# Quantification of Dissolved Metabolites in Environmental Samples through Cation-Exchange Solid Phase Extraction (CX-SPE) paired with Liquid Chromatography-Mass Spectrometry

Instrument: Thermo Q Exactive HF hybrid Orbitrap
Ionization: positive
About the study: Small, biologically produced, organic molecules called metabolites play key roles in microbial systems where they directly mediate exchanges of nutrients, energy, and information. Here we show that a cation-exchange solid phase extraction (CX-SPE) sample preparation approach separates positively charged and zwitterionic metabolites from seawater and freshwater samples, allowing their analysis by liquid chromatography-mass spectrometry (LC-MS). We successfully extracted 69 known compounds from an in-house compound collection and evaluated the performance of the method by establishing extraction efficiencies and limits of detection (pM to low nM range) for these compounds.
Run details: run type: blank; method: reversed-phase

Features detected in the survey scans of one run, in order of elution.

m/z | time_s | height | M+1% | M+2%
111.522 | 812 | 6.4e4 | - | -
102.028 | 812 | 8.5e4 | - | -
124.041 | 812 | 8.2e4 | - | -
95.050 | 813 | 9.5e4 | - | -
104.532 | 815 | 6.3e4 | - | -
188.564 | 815 | 1.8e5 | - | -
215.090 | 816 | 1.1e5 | - | -
95.050 | 818 | 8.9e4 | - | -
702.214 | 818 | 2.2e5 | 64 | 44
124.041 | 819 | 7.3e4 | - | -
102.027 | 819 | 8.4e4 | - | -
91.030 | 820 | 1.6e5 | - | -
95.050 | 820 | 9.1e4 | - | -
368.154 | 822 | 1.1e5 | - | -
111.522 | 822 | 6.1e4 | - | -
91.030 | 828 | 1.6e5 | - | -
102.092 | 829 | 1.3e5 | - | -
102.027 | 829 | 8.5e4 | - | -
102.092 | 830 | 1.3e5 | - | -
326.208 | 830 | 7.0e4 | 36 | -
553.390 | 831 | 1.5e5 | 27 | -
576.466 | 831 | 9.3e4 | 34 | -
124.041 | 832 | 6.6e4 | - | -
111.522 | 833 | 6.2e4 | - | -
388.394 | 834 | 6.7e4 | - | -
102.028 | 835 | 9.0e4 | - | -
188.564 | 835 | 1.5e5 | - | -
368.389 | 837 | 1.2e5 | 30 | -
91.030 | 838 | 1.6e5 | - | -
670.469 | 840 | 7.3e4 | 56 | -
509.505 | 841 | 7.3e4 | 36 | -
91.030 | 843 | 1.6e5 | - | -
95.050 | 843 | 8.9e4 | - | -
188.563 | 844 | 1.5e5 | - | -
91.030 | 845 | 1.6e5 | - | -
183.010 | 845 | 6.8e4 | - | -
111.522 | 845 | 6.5e4 | - | -
776.233 | 846 | 1.8e5 | 64 | 44
484.473 | 847 | 1.5e5 | 37 | -
141.983 | 847 | 8.4e4 | - | -
564.430 | 848 | 1.1e5 | 32 | -
139.988 | 849 | 2.1e5 | - | -
91.030 | 849 | 1.7e5 | - | -
112.018 | 849 | 2.6e5 | - | -
91.030 | 851 | 1.7e5 | - | -
95.050 | 853 | 9.0e4 | - | -
215.090 | 854 | 1.2e5 | - | -
181.015 | 854 | 1.6e5 | - | -
519.139 | 854 | 6.6e4 | 47 | -
111.522 | 855 | 6.1e4 | - | -
188.563 | 857 | 1.5e5 | - | -
91.030 | 858 | 1.6e5 | - | -
411.362 | 858 | 7.3e4 | - | -
95.050 | 860 | 9.1e4 | - | -
111.522 | 861 | 6.6e4 | - | -
698.500 | 862 | 9.5e4 | 40 | -
91.030 | 862 | 1.8e5 | - | -
559.518 | 864 | 3.1e5 | 41 | -
582.594 | 864 | 1.8e5 | 47 | -
230.118 | 864 | 7.3e4 | - | -
94.546 | 866 | 8.9e4 | - | -
102.028 | 868 | 6.6e4 | - | -
91.030 | 870 | 1.5e5 | - | -
850.252 | 870 | 1.3e5 | 63 | 57
91.030 | 874 | 1.5e5 | - | -
132.035 | 875 | 7.0e4 | - | -
318.210 | 876 | 3.0e5 | 38 | -
553.369 | 876 | 1.8e5 | 29 | -
91.030 | 876 | 1.6e5 | - | -
338.723 | 876 | 1.1e5 | 42 | -
207.018 | 877 | 8.0e4 | - | -
94.546 | 877 | 9.2e4 | - | -
91.030 | 882 | 1.5e5 | - | -
94.547 | 882 | 6.2e4 | - | -
91.030 | 884 | 1.6e5 | - | -
587.549 | 885 | 2.3e5 | 43 | -
102.027 | 885 | 7.2e4 | - | -
610.625 | 886 | 1.2e5 | 47 | -
91.030 | 888 | 1.6e5 | - | -
91.030 | 891 | 1.7e5 | - | -
762.559 | 891 | 4.9e5 | 58 | 14
685.436 | 891 | 3.9e5 | 43 | 13
412.744 | 891 | 1.2e5 | 62 | -
216.940 | 891 | 1.1e5 | - | -
111.522 | 892 | 6.3e4 | - | -
91.030 | 894 | 1.6e5 | - | -
231.875 | 897 | 1.1e5 | - | -
291.830 | 898 | 6.7e4 | - | -
233.872 | 899 | 1.1e5 | - | -
91.030 | 900 | 1.6e5 | - | -
91.030 | 903 | 1.7e5 | - | -
615.580 | 905 | 6.2e4 | - | -
593.598 | 906 | 2.0e5 | 37 | -
132.531 | 906 | 2.3e5 | - | -
199.988 | 906 | 1.6e5 | - | -
184.986 | 906 | 7.2e4 | - | -
111.522 | 906 | 6.6e4 | - | -
684.203 | 906 | 4.9e5 | 55 | 39
679.431 | 909 | 1.5e5 | 45 | -
91.030 | 912 | 1.5e5 | - | -
